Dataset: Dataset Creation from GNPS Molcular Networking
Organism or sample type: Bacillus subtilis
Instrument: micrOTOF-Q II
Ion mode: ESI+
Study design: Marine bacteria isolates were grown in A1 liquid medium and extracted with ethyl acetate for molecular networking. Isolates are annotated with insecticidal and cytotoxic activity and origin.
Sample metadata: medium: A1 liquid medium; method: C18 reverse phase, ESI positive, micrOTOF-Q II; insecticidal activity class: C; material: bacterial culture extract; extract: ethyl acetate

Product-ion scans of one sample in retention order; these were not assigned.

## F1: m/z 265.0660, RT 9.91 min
mass:99.0400 h:100, mass:105.0597 h:89, mass:130.0584 h:61, mass:108.0545 h:60, mass:144.0901 h:59, mass:134.0575 h:56, mass:125.0135 h:53, mass:249.0668 h:51, mass:219.0887 h:50, mass:118.0470 h:49, mass:263.1122 h:49, mass:103.0397 h:48, mass:92.0397 h:47, mass:151.1047 h:46, mass:109.0307 h:40, mass:112.0158 h:40, mass:104.0577 h:38, mass:121.0441 h:38, mass:106.0007 h:36, mass:147.0640 h:36, mass:95.0516 h:32, mass:223.0828 h:30, mass:107.0810 h:26, mass:174.1154 h:22, mass:90.9023 h:17, mass:164.2091 h:16, mass:104.9565 h:12, mass:146.0764 h:12

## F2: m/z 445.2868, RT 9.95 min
mass:260.2455 h:100, mass:267.1137 h:92, mass:443.2458 h:83, mass:98.0914 h:78, mass:307.1343 h:66, mass:286.1060 h:60, mass:429.2007 h:59, mass:337.1164 h:57, mass:280.1008 h:55, mass:281.1211 h:55, mass:430.2708 h:55, mass:272.0258 h:51, mass:439.2260 h:51, mass:279.1718 h:50, mass:426.1819 h:48, mass:173.0663 h:47, mass:370.2513 h:47, mass:324.1798 h:46, mass:261.1389 h:45, mass:402.9348 h:45, mass:94.0263 h:44, mass:272.1008 h:44, mass:319.2346 h:44, mass:277.1277 h:43, mass:293.1148 h:43, mass:300.1333 h:43, mass:308.9895 h:43, mass:368.1113 h:43

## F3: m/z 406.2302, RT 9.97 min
mass:406.2317 h:100, mass:348.1897 h:12, mass:378.1528 h:11, mass:332.1154 h:3, mass:379.1655 h:3, mass:349.1821 h:3, mass:388.2224 h:2, mass:389.2231 h:1, mass:404.1756 h:1, mass:331.1663 h:1, mass:387.2021 h:1, mass:103.0519 h:1, mass:118.0882 h:1, mass:391.2289 h:1, mass:330.1708 h:1, mass:342.1321 h:1, mass:285.1168 h:1, mass:399.1835 h:1, mass:269.1227 h:1, mass:292.2043 h:1, mass:380.1519 h:1, mass:94.0558 h:1, mass:317.1539 h:1, mass:377.1290 h:1, mass:139.1014 h:1, mass:351.9740 h:1, mass:293.1649 h:1, mass:322.1464 h:1

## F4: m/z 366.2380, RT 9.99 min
mass:364.1919 h:100, mass:108.0418 h:80, mass:348.1741 h:75, mass:306.1685 h:73, mass:319.1441 h:71, mass:281.0986 h:66, mass:346.1711 h:64, mass:347.1285 h:64, mass:350.1800 h:56, mass:121.0587 h:54, mass:313.1440 h:54, mass:296.1629 h:53, mass:303.0556 h:52, mass:349.2751 h:52, mass:352.1042 h:50, mass:118.0484 h:49, mass:331.1193 h:48, mass:110.1015 h:47, mass:304.1478 h:47, mass:91.0500 h:45, mass:139.0382 h:45, mass:295.9849 h:45, mass:270.1241 h:44, mass:239.1546 h:41, mass:112.0155 h:40, mass:126.0278 h:40, mass:221.7564 h:40, mass:225.1382 h:40

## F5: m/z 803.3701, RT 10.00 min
mass:420.1289 h:100, mass:406.2286 h:79, mass:422.1981 h:51, mass:421.1391 h:50, mass:407.2389 h:34, mass:405.1111 h:14, mass:423.1776 h:9, mass:462.1143 h:7, mass:348.1771 h:7, mass:349.1869 h:6, mass:429.1971 h:6, mass:659.1651 h:5, mass:308.1216 h:5, mass:724.0353 h:5, mass:266.1594 h:5, mass:397.3090 h:5, mass:413.2539 h:5, mass:288.0834 h:5, mass:359.1431 h:5, mass:383.1212 h:5, mass:431.2357 h:5, mass:96.0430 h:4, mass:389.2203 h:4, mass:101.0629 h:4, mass:320.1794 h:4, mass:344.0379 h:4, mass:411.9977 h:4, mass:414.2937 h:4

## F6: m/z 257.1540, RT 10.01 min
mass:122.0575 h:100, mass:94.0614 h:74, mass:255.0886 h:50, mass:243.0088 h:23, mass:107.0493 h:21, mass:97.0610 h:19, mass:121.0609 h:19, mass:146.0509 h:17, mass:105.0315 h:16, mass:144.0464 h:15, mass:119.0811 h:14, mass:130.0557 h:14, mass:116.0460 h:12, mass:214.1433 h:12, mass:132.0485 h:11, mass:96.0581 h:10, mass:120.9949 h:9, mass:196.0256 h:8, mass:151.0150 h:7, mass:129.0981 h:7, mass:191.9357 h:7, mass:243.8874 h:6, mass:155.0412 h:5

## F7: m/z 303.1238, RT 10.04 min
mass:285.1078 h:100, mass:286.1105 h:19, mass:287.1002 h:13, mass:301.1374 h:11, mass:253.0815 h:10, mass:103.0499 h:9, mass:268.1522 h:8, mass:105.0665 h:6, mass:201.1030 h:6, mass:133.0642 h:6, mass:109.0076 h:6, mass:130.0571 h:5, mass:95.0815 h:5, mass:288.1124 h:5, mass:98.0599 h:5

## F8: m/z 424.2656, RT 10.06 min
mass:424.2666 h:100, mass:407.1779 h:32, mass:390.1575 h:19, mass:96.0430 h:18, mass:408.1769 h:12, mass:422.2175 h:11, mass:293.0870 h:8, mass:107.0808 h:7, mass:283.0992 h:7, mass:288.1223 h:6, mass:312.1087 h:6, mass:337.1972 h:5, mass:290.0434 h:5, mass:391.1886 h:5, mass:348.1573 h:4, mass:143.1084 h:4, mass:409.1540 h:4, mass:109.0738 h:4, mass:405.1903 h:4, mass:97.0529 h:4, mass:324.2217 h:4, mass:361.1374 h:4, mass:377.2095 h:4, mass:354.0955 h:4, mass:272.0847 h:4, mass:285.1143 h:4, mass:421.2287 h:4, mass:119.0671 h:3

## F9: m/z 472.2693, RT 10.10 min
mass:472.2729 h:100, mass:470.1874 h:6, mass:144.0471 h:4, mass:113.0258 h:3, mass:455.1732 h:2, mass:350.1440 h:2, mass:110.0754 h:1, mass:409.1688 h:1, mass:108.0805 h:1, mass:323.2029 h:1, mass:324.3051 h:1, mass:281.1040 h:1, mass:452.1986 h:1, mass:265.1271 h:1, mass:306.1553 h:1, mass:316.2572 h:1, mass:329.1100 h:1, mass:338.1738 h:1, mass:357.0915 h:1, mass:423.0820 h:1, mass:431.1144 h:1, mass:371.1313 h:1, mass:391.2036 h:1, mass:109.0757 h:1, mass:264.0860 h:1, mass:294.1129 h:1, mass:336.1474 h:1, mass:266.1331 h:1

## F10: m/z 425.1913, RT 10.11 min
mass:408.1656 h:100, mass:407.1775 h:98, mass:390.1558 h:81, mass:423.2623 h:60, mass:391.1563 h:44, mass:124.0354 h:33, mass:409.1369 h:29, mass:274.0634 h:27, mass:301.1369 h:24, mass:97.0401 h:23, mass:116.0299 h:21, mass:288.1199 h:21, mass:109.0513 h:21, mass:139.0906 h:21, mass:311.1325 h:19, mass:143.0900 h:19, mass:392.1400 h:19, mass:405.1506 h:18, mass:389.1674 h:18, mass:378.1389 h:17, mass:283.1235 h:16, mass:290.1368 h:16, mass:129.0778 h:16, mass:273.0873 h:16, mass:121.0952 h:15, mass:122.0149 h:15, mass:259.1114 h:15, mass:105.0774 h:15

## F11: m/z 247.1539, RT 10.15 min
mass:120.0800 h:100, mass:103.0532 h:82, mass:105.0669 h:15, mass:113.0336 h:15, mass:91.0480 h:13, mass:121.0814 h:12, mass:104.0544 h:12, mass:115.0493 h:8, mass:118.0641 h:7, mass:102.0436 h:6, mass:174.1263 h:6, mass:142.0715 h:5, mass:117.0578 h:4

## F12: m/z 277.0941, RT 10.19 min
mass:275.1122 h:100, mass:103.0478 h:54, mass:107.0782 h:44, mass:115.0649 h:36, mass:119.0736 h:35, mass:111.1023 h:32, mass:251.1244 h:30, mass:100.0564 h:30, mass:259.1718 h:30, mass:263.0483 h:30, mass:269.1758 h:28, mass:109.0717 h:27, mass:112.0196 h:27, mass:141.0878 h:27, mass:168.0799 h:27, mass:99.0157 h:27, mass:260.0925 h:27, mass:262.0406 h:27, mass:98.0652 h:26, mass:91.0138 h:23, mass:151.0781 h:23, mass:273.1025 h:22, mass:164.0318 h:21, mass:89.9254 h:19, mass:117.0627 h:18, mass:256.9704 h:15, mass:251.8941 h:14, mass:273.8123 h:13

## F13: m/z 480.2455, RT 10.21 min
mass:334.2148 h:100, mass:478.2305 h:43, mass:480.2412 h:28, mass:119.0485 h:24, mass:316.2045 h:19, mass:335.2058 h:14, mass:282.1069 h:12, mass:303.1050 h:12, mass:336.2185 h:12, mass:292.1173 h:11, mass:324.1628 h:11, mass:436.1388 h:10, mass:391.2581 h:10, mass:307.0856 h:10, mass:271.0759 h:10, mass:462.2120 h:9, mass:353.1538 h:9, mass:446.1598 h:9, mass:264.0966 h:9, mass:351.1458 h:8, mass:91.0477 h:8, mass:134.0633 h:8, mass:423.0731 h:8, mass:316.0622 h:8, mass:168.0106 h:8, mass:389.0902 h:7, mass:349.1164 h:7, mass:397.0591 h:7

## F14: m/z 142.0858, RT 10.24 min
mass:113.0299 h:100, mass:112.0133 h:50, mass:89.5539 h:17

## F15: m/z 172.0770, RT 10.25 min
mass:129.0544 h:100, mass:102.0408 h:96, mass:113.0334 h:54, mass:103.0479 h:47, mass:92.9737 h:45, mass:91.0452 h:43, mass:130.1140 h:43, mass:112.0271 h:42, mass:109.1123 h:41, mass:125.0226 h:41, mass:133.0531 h:38, mass:95.0820 h:35, mass:131.0651 h:32, mass:139.0375 h:18, mass:95.0032 h:16, mass:128.9456 h:7

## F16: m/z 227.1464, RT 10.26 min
mass:114.0912 h:100, mass:86.0553 h:31, mass:118.0593 h:23, mass:115.0943 h:19, mass:128.0506 h:19, mass:129.0505 h:16, mass:135.0498 h:11, mass:167.1262 h:11, mass:159.0677 h:10, mass:104.9495 h:10, mass:156.0678 h:10, mass:103.0537 h:9, mass:93.0627 h:9, mass:94.0544 h:9, mass:101.1135 h:9, mass:121.0732 h:9, mass:150.0466 h:9, mass:130.0706 h:8, mass:109.0856 h:8, mass:107.0827 h:8, mass:123.0838 h:8, mass:136.1193 h:8, mass:141.0676 h:7, mass:116.9926 h:5, mass:100.1037 h:5, mass:97.0595 h:4

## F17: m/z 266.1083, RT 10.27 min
mass:121.0498 h:100, mass:108.0455 h:61, mass:94.0354 h:40, mass:107.0316 h:32, mass:266.1106 h:24, mass:105.0657 h:19, mass:102.0414 h:17, mass:152.0712 h:15, mass:135.0320 h:13, mass:119.0433 h:13, mass:95.0081 h:12, mass:136.0432 h:10, mass:116.0555 h:10, mass:104.0462 h:9, mass:106.0633 h:9, mass:93.0250 h:9, mass:103.0531 h:9, mass:123.9881 h:9, mass:166.1212 h:9, mass:248.0974 h:8, mass:251.0959 h:8, mass:144.0718 h:8, mass:109.0335 h:8, mass:129.0565 h:7, mass:167.0802 h:7, mass:130.0603 h:7, mass:142.1291 h:7, mass:92.0292 h:7

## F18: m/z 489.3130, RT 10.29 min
mass:266.1098 h:100, mass:473.2333 h:82, mass:282.1031 h:66, mass:401.1964 h:60, mass:317.1186 h:58, mass:257.0757 h:58, mass:328.1609 h:57, mass:107.0390 h:54, mass:487.2242 h:54, mass:123.0719 h:53, mass:274.1089 h:53, mass:258.0621 h:49, mass:121.0536 h:47, mass:133.0796 h:47, mass:487.3564 h:47, mass:311.0502 h:44, mass:351.0873 h:44, mass:428.1237 h:44, mass:377.1313 h:43, mass:156.0482 h:42, mass:98.0919 h:40, mass:470.2338 h:40, mass:118.0617 h:39, mass:345.9835 h:39, mass:254.0833 h:39, mass:278.0626 h:39, mass:354.1725 h:39, mass:278.1635 h:37

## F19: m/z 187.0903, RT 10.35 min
mass:119.0488 h:100, mass:120.0495 h:73, mass:117.0519 h:60, mass:128.1056 h:50, mass:104.0492 h:50, mass:91.0508 h:44, mass:115.0546 h:41, mass:118.0497 h:39, mass:107.0452 h:34, mass:146.0610 h:32, mass:132.0852 h:21, mass:159.0928 h:19, mass:133.0482 h:18, mass:160.0732 h:17, mass:105.0571 h:16, mass:103.0443 h:12, mass:131.0632 h:11, mass:116.0472 h:10, mass:92.0480 h:10, mass:169.0668 h:10, mass:89.0377 h:8, mass:142.0623 h:8, mass:114.0303 h:8, mass:87.0167 h:6, mass:129.0423 h:6, mass:130.0564 h:6, mass:154.0211 h:6, mass:97.9648 h:6

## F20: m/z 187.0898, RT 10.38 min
mass:120.0446 h:100, mass:119.0471 h:65, mass:187.0922 h:52, mass:91.0502 h:43, mass:117.0544 h:34, mass:103.0520 h:29, mass:118.0565 h:29, mass:104.0473 h:26, mass:115.0522 h:23, mass:132.0442 h:17, mass:89.0342 h:17, mass:128.1043 h:17, mass:128.0454 h:14, mass:121.0456 h:13, mass:102.0387 h:13, mass:107.0541 h:13, mass:92.0460 h:12, mass:105.0492 h:11, mass:133.0560 h:10, mass:131.0546 h:10, mass:116.0480 h:10, mass:94.0352 h:9, mass:129.0465 h:8, mass:93.0403 h:8, mass:146.0684 h:8, mass:159.0849 h:7, mass:147.0618 h:7, mass:160.0896 h:6

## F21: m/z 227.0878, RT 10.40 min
mass:140.0505 h:100, mass:113.0388 h:17, mass:141.0523 h:13, mass:167.0629 h:13, mass:185.0744 h:11, mass:116.0546 h:4, mass:114.0389 h:4

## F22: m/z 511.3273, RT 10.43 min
mass:494.1909 h:100, mass:509.2716 h:95, mass:316.1508 h:88, mass:283.1117 h:84, mass:257.0773 h:73, mass:496.1485 h:72, mass:322.1394 h:69, mass:382.1239 h:59, mass:133.0822 h:57, mass:411.1341 h:53, mass:130.0452 h:52, mass:356.2521 h:51, mass:493.2724 h:50, mass:117.0735 h:49, mass:422.0770 h:48, mass:474.2262 h:47, mass:492.1883 h:46, mass:123.0925 h:44, mass:450.2708 h:43, mass:456.3014 h:43, mass:405.1538 h:42, mass:402.1049 h:41, mass:448.2410 h:41, mass:473.1429 h:41, mass:321.0753 h:40, mass:267.1268 h:39, mass:303.1147 h:39, mass:334.0766 h:39

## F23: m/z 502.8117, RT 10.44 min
mass:501.2721 h:100, mass:484.2134 h:30, mass:484.0536 h:21, mass:500.2170 h:18, mass:370.1569 h:17, mass:428.1380 h:15, mass:482.3139 h:15, mass:278.0894 h:15, mass:164.0887 h:14, mass:494.1388 h:14, mass:469.1899 h:13, mass:342.6910 h:13, mass:377.1488 h:13, mass:485.1993 h:13, mass:471.1855 h:13, mass:364.0599 h:12, mass:368.1060 h:12, mass:385.1124 h:12, mass:386.2047 h:12, mass:363.1077 h:12, mass:288.2084 h:12, mass:409.1247 h:12, mass:270.1303 h:11, mass:367.0748 h:11, mass:356.1153 h:11, mass:361.3499 h:11, mass:488.2014 h:11, mass:298.1546 h:11

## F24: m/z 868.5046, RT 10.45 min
mass:427.1016 h:100, mass:297.1367 h:98, mass:370.3218 h:94, mass:340.0297 h:92, mass:434.0456 h:92, mass:349.1003 h:91, mass:406.1674 h:91, mass:753.2775 h:85, mass:451.2119 h:83, mass:623.2460 h:83, mass:489.1654 h:81, mass:509.1246 h:79, mass:296.0711 h:77, mass:367.1327 h:77, mass:596.3054 h:77, mass:639.2331 h:77, mass:537.2208 h:75, mass:288.0728 h:74, mass:303.0899 h:74, mass:527.2762 h:74, mass:352.0850 h:72, mass:379.2386 h:72, mass:308.0978 h:70, mass:317.2064 h:70, mass:422.0196 h:70, mass:453.1252 h:70, mass:386.1321 h:68, mass:343.1047 h:66

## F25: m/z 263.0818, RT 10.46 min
mass:120.0815 h:100, mass:97.0055 h:89, mass:91.0478 h:88, mass:113.0929 h:63, mass:126.0476 h:59, mass:261.1097 h:57, mass:108.0768 h:52, mass:115.0655 h:50, mass:163.0544 h:50, mass:119.0745 h:46, mass:93.0610 h:42, mass:107.0525 h:42, mass:145.1021 h:42, mass:103.0503 h:41, mass:118.0460 h:41, mass:108.0132 h:40, mass:105.0331 h:39, mass:132.0478 h:39, mass:136.0402 h:38, mass:217.0749 h:36, mass:191.0732 h:35, mass:124.0355 h:31, mass:175.1000 h:31, mass:109.0678 h:30, mass:126.9570 h:17, mass:106.9735 h:8

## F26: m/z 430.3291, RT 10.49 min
mass:430.3308 h:100, mass:98.0938 h:21, mass:428.3102 h:11, mass:412.3160 h:2, mass:400.3208 h:2, mass:410.3020 h:2, mass:106.0669 h:2, mass:382.3069 h:2, mass:105.0652 h:1, mass:295.1138 h:1, mass:412.1281 h:1, mass:294.1111 h:1, mass:99.1124 h:1

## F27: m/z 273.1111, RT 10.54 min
mass:256.0949 h:100, mass:255.0930 h:94, mass:257.1029 h:77, mass:91.0497 h:74, mass:117.0611 h:49, mass:271.0878 h:37, mass:253.0919 h:35, mass:118.0633 h:29, mass:154.0634 h:27, mass:128.0484 h:26, mass:95.0405 h:25, mass:116.0425 h:22, mass:92.0527 h:22, mass:110.0529 h:22, mass:217.0863 h:22, mass:254.0921 h:21, mass:103.0511 h:20, mass:96.0405 h:20, mass:105.0695 h:18, mass:244.1073 h:18, mass:146.0554 h:17, mass:155.0692 h:14, mass:109.0489 h:13, mass:99.0422 h:13, mass:130.0619 h:13, mass:156.9289 h:12, mass:168.0754 h:12, mass:86.0892 h:11

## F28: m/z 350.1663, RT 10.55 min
mass:108.0425 h:100, mass:332.1475 h:47, mass:350.1623 h:38, mass:348.2075 h:22, mass:109.0608 h:14, mass:327.1011 h:12, mass:103.0579 h:12, mass:126.0491 h:9, mass:317.1637 h:9, mass:149.0726 h:8, mass:304.1419 h:8, mass:333.1349 h:7, mass:105.0683 h:7, mass:342.1482 h:7, mass:293.1976 h:6, mass:311.0669 h:6, mass:132.1013 h:6, mass:259.0856 h:5, mass:277.1693 h:5, mass:98.0607 h:5, mass:114.1081 h:5, mass:130.0375 h:5, mass:287.1043 h:5, mass:306.1747 h:5, mass:309.0731 h:5, mass:338.1038 h:5, mass:292.2061 h:5, mass:301.0897 h:5

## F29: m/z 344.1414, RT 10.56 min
mass:285.1050 h:100, mass:286.1146 h:19, mass:254.0872 h:8, mass:287.1030 h:7, mass:253.0651 h:5, mass:342.1774 h:4, mass:130.0616 h:4

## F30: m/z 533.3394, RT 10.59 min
mass:316.1603 h:100, mass:298.1479 h:42, mass:531.2889 h:32, mass:317.1557 h:28, mass:130.0630 h:25, mass:270.0757 h:24, mass:295.0858 h:22, mass:283.1609 h:22, mass:330.1716 h:21, mass:398.3381 h:21, mass:378.0807 h:19, mass:123.0757 h:19, mass:318.1219 h:18, mass:319.1683 h:17, mass:517.2729 h:17, mass:260.1165 h:17, mass:298.0052 h:17, mass:121.0706 h:16, mass:379.1201 h:16, mass:325.9676 h:16, mass:302.1230 h:16, mass:530.2886 h:16, mass:95.0479 h:15, mass:131.0518 h:15, mass:271.1392 h:15, mass:299.0540 h:15, mass:341.1239 h:15, mass:363.1336 h:15

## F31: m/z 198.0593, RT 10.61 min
mass:115.0550 h:100, mass:121.0733 h:35, mass:124.1035 h:30, mass:130.0625 h:29, mass:150.0952 h:29, mass:142.0663 h:27, mass:91.0493 h:22, mass:114.0811 h:22, mass:126.0472 h:21, mass:165.9160 h:13, mass:125.0627 h:5

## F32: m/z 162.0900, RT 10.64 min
mass:105.0679 h:100, mass:115.0513 h:35, mass:117.0594 h:35, mass:130.0795 h:31, mass:144.0639 h:20, mass:91.0551 h:19, mass:134.0632 h:18, mass:89.0393 h:18, mass:101.0408 h:16, mass:102.0373 h:16, mass:142.0516 h:16, mass:103.0443 h:15, mass:118.0672 h:12, mass:129.9517 h:12, mass:155.0636 h:12, mass:104.0459 h:11, mass:131.0420 h:9, mass:116.0545 h:9, mass:104.9232 h:8, mass:116.9543 h:6, mass:148.0056 h:5

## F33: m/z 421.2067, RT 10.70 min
mass:378.1530 h:100, mass:300.1302 h:20, mass:379.1536 h:17, mass:282.1240 h:13, mass:124.0389 h:9, mass:403.1623 h:7, mass:312.1368 h:6, mass:380.1574 h:6

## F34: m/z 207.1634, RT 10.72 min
mass:103.0613 h:100, mass:120.0747 h:83, mass:109.0671 h:77, mass:145.0762 h:69, mass:131.0729 h:64, mass:110.0343 h:48, mass:89.0496 h:46, mass:105.0725 h:45, mass:107.0700 h:40, mass:144.0881 h:37, mass:117.0921 h:36, mass:149.1292 h:35, mass:91.0505 h:34, mass:132.0429 h:32, mass:104.0417 h:28, mass:188.1689 h:20, mass:134.0825 h:16, mass:93.9738 h:15

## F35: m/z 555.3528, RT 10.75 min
mass:300.1605 h:100, mass:130.0608 h:57, mass:257.1301 h:53, mass:539.2686 h:34, mass:553.1923 h:30, mass:339.1623 h:30, mass:396.3131 h:27, mass:553.3493 h:26, mass:537.2137 h:25, mass:335.1005 h:25, mass:302.1326 h:24, mass:536.2888 h:24, mass:535.2548 h:23, mass:301.1581 h:22, mass:538.2822 h:20, mass:268.0876 h:19, mass:378.3226 h:19, mass:552.3085 h:19, mass:368.1275 h:18, mass:98.0923 h:18, mass:406.2718 h:17, mass:276.1262 h:17, mass:416.1679 h:17, mass:494.1942 h:16, mass:519.3573 h:16, mass:330.1507 h:16, mass:353.1320 h:16, mass:548.2349 h:16

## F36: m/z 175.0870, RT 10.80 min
mass:131.0557 h:100, mass:104.0485 h:72, mass:105.0495 h:69, mass:148.0718 h:61, mass:112.0182 h:58, mass:118.0664 h:53, mass:114.0284 h:45, mass:145.0760 h:41, mass:108.0720 h:32, mass:132.0616 h:30, mass:134.0576 h:25, mass:146.0868 h:24, mass:117.0586 h:23, mass:119.0667 h:21, mass:113.0438 h:10, mass:132.9314 h:8

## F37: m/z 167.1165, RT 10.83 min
mass:109.0759 h:100, mass:109.0140 h:47, mass:108.0679 h:44, mass:139.0770 h:39, mass:94.0696 h:33, mass:96.0361 h:31, mass:137.0535 h:31, mass:138.0952 h:31, mass:122.0501 h:27, mass:96.9959 h:25, mass:126.0516 h:25, mass:47.0508 h:25, mass:123.0092 h:17, mass:109.9404 h:10, mass:95.0195 h:7, mass:105.0644 h:7, mass:110.0278 h:6, mass:124.9273 h:5

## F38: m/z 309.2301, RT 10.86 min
mass:117.0838 h:100, mass:107.0665 h:82, mass:293.1501 h:79, mass:294.9868 h:76, mass:307.0120 h:71, mass:134.0824 h:69, mass:290.1997 h:65, mass:121.1363 h:63, mass:268.2152 h:63, mass:277.0027 h:61, mass:291.0975 h:61, mass:307.1326 h:60, mass:155.0547 h:57, mass:274.1235 h:57, mass:279.1068 h:56, mass:129.0751 h:55, mass:268.1056 h:55, mass:95.0592 h:52, mass:137.0645 h:52, mass:144.0482 h:52, mass:91.0524 h:51, mass:281.0284 h:51, mass:273.1852 h:50, mass:105.0524 h:49, mass:143.0778 h:49, mass:292.0662 h:49, mass:294.1243 h:49, mass:274.0773 h:46

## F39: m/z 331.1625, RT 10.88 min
mass:287.1238 h:100, mass:285.1147 h:61, mass:313.1300 h:48, mass:281.1109 h:42, mass:105.0663 h:38, mass:269.0945 h:38, mass:137.0552 h:33, mass:253.1101 h:32, mass:288.1402 h:32, mass:284.1137 h:31, mass:136.0588 h:27, mass:286.1506 h:26, mass:312.1758 h:25, mass:91.0498 h:24, mass:107.0554 h:24, mass:271.1138 h:23, mass:153.0585 h:21, mass:255.1007 h:21, mass:256.1001 h:20, mass:130.0635 h:19, mass:289.0653 h:19, mass:108.0600 h:18, mass:302.1413 h:18, mass:315.1660 h:18, mass:126.0294 h:18, mass:301.1111 h:18, mass:165.0658 h:18, mass:282.0979 h:17

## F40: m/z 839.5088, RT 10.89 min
mass:560.3940 h:100, mass:561.3970 h:99, mass:562.3983 h:28

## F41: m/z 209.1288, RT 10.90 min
mass:115.0519 h:100, mass:108.0419 h:78, mass:94.0632 h:36, mass:118.0707 h:25, mass:117.0493 h:19, mass:145.0981 h:19, mass:121.0750 h:17, mass:93.0474 h:17, mass:138.1205 h:17, mass:140.0540 h:17, mass:122.0859 h:16, mass:168.0667 h:14, mass:124.0957 h:14, mass:117.0992 h:14, mass:98.0548 h:13, mass:153.0740 h:12, mass:135.0218 h:12, mass:114.0808 h:11, mass:132.0681 h:7, mass:135.0819 h:6

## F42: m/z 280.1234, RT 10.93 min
mass:108.0513 h:100, mass:280.1193 h:89, mass:262.1176 h:87, mass:133.0480 h:78, mass:107.0463 h:64, mass:264.1059 h:48, mass:135.0671 h:44, mass:121.0444 h:32, mass:106.0350 h:31, mass:165.0233 h:29, mass:96.9842 h:26, mass:194.0481 h:21, mass:132.0450 h:20, mass:263.1062 h:20, mass:148.0673 h:18, mass:122.0548 h:14, mass:265.0953 h:10, mass:251.1209 h:9, mass:149.0618 h:9, mass:95.0385 h:8, mass:123.0555 h:8, mass:124.0315 h:8, mass:105.0380 h:7, mass:97.0560 h:7, mass:138.0092 h:7, mass:94.0225 h:7, mass:115.0519 h:7, mass:130.0637 h:6

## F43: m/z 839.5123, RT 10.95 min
mass:561.3969 h:100, mass:560.3973 h:83, mass:562.4023 h:43, mass:563.4033 h:10

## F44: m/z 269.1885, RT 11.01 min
mass:121.0720 h:100, mass:122.0824 h:88, mass:108.0707 h:77, mass:107.0641 h:69, mass:123.0858 h:68, mass:136.0745 h:58, mass:148.1078 h:58, mass:91.0422 h:52, mass:119.0642 h:49, mass:94.0611 h:48, mass:120.0577 h:45, mass:104.0626 h:41, mass:253.0867 h:41, mass:106.0586 h:39, mass:135.1031 h:39, mass:205.1829 h:35, mass:129.0414 h:30, mass:105.0759 h:29, mass:118.0632 h:29, mass:253.1615 h:26, mass:115.0720 h:25, mass:95.0533 h:24, mass:113.0364 h:23, mass:135.0249 h:21, mass:111.0401 h:20, mass:116.0965 h:19, mass:149.1073 h:19, mass:167.0676 h:19

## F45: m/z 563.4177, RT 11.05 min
mass:561.3966 h:100, mass:560.3937 h:89, mass:563.4107 h:62, mass:98.0931 h:18, mass:399.3419 h:10, mass:398.3419 h:9, mass:400.3553 h:6

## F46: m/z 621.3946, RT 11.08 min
mass:477.2553 h:100, mass:618.3737 h:97, mass:618.2068 h:78, mass:391.1672 h:76, mass:619.3547 h:74, mass:413.1564 h:73, mass:619.2102 h:73, mass:353.2079 h:72, mass:308.0744 h:67, mass:276.0679 h:58, mass:591.2301 h:58, mass:130.0343 h:56, mass:412.7072 h:55, mass:312.1237 h:54, mass:367.2053 h:54, mass:601.1324 h:54, mass:404.1120 h:53, mass:265.0961 h:53, mass:397.2740 h:53, mass:301.1156 h:51, mass:605.2059 h:51, mass:412.3248 h:50, mass:284.1466 h:48, mass:393.1228 h:48, mass:263.1756 h:47, mass:281.0804 h:47, mass:352.1079 h:47, mass:261.1482 h:46

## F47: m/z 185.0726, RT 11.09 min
mass:114.0316 h:100, mass:113.0351 h:88, mass:140.0487 h:86, mass:115.0509 h:48, mass:167.0656 h:46, mass:103.0524 h:39, mass:108.9945 h:27, mass:99.0051 h:23, mass:130.0701 h:22, mass:89.0335 h:21, mass:128.0499 h:18, mass:116.0516 h:17, mass:143.1025 h:16, mass:185.0695 h:14, mass:104.0535 h:14, mass:131.0262 h:14, mass:87.0201 h:13, mass:139.0346 h:13, mass:132.0340 h:12, mass:117.0743 h:11, mass:118.0580 h:11, mass:166.0505 h:11, mass:129.0436 h:10, mass:156.0580 h:10, mass:145.0975 h:10, mass:100.0173 h:9, mass:154.0553 h:9, mass:112.0167 h:9

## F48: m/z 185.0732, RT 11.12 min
mass:113.0361 h:100, mass:140.0463 h:99, mass:114.0380 h:47, mass:130.0668 h:44, mass:115.0468 h:35, mass:103.0525 h:29, mass:185.0718 h:26, mass:167.0580 h:20, mass:116.0526 h:17, mass:141.0441 h:10, mass:158.0595 h:10, mass:117.0555 h:9, mass:104.0596 h:8, mass:102.0411 h:7, mass:129.0428 h:7, mass:112.0165 h:6, mass:124.0178 h:6, mass:91.0528 h:6, mass:118.0662 h:5, mass:126.0518 h:4

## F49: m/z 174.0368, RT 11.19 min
mass:91.0492 h:100, mass:104.0543 h:45, mass:115.0489 h:40, mass:112.0193 h:33, mass:113.0208 h:27, mass:132.0992 h:24, mass:102.0637 h:23, mass:117.0988 h:21, mass:104.9823 h:20, mass:129.0271 h:19, mass:103.0555 h:16, mass:129.0828 h:10

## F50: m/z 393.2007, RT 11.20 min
mass:393.2017 h:100, mass:259.1438 h:28, mass:375.1918 h:16, mass:376.1913 h:7, mass:260.1456 h:6, mass:391.1980 h:2, mass:282.1288 h:2, mass:283.1212 h:2, mass:357.1844 h:2, mass:374.2272 h:1

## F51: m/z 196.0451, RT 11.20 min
mass:123.0138 h:100, mass:97.0068 h:81, mass:95.9982 h:65, mass:94.9908 h:42, mass:134.0037 h:42, mass:125.0038 h:37, mass:121.0923 h:35, mass:107.9975 h:31, mass:124.0229 h:27, mass:180.0152 h:26, mass:93.0534 h:20, mass:152.0164 h:18, mass:133.0703 h:16, mass:107.0519 h:14, mass:124.1175 h:14, mass:135.0943 h:14, mass:108.0857 h:13, mass:134.0753 h:13, mass:196.0412 h:13, mass:111.0566 h:12, mass:118.0302 h:12, mass:176.0350 h:11, mass:106.9899 h:11, mass:94.0225 h:10, mass:119.0337 h:10, mass:92.0425 h:10, mass:122.0734 h:9, mass:139.0784 h:9
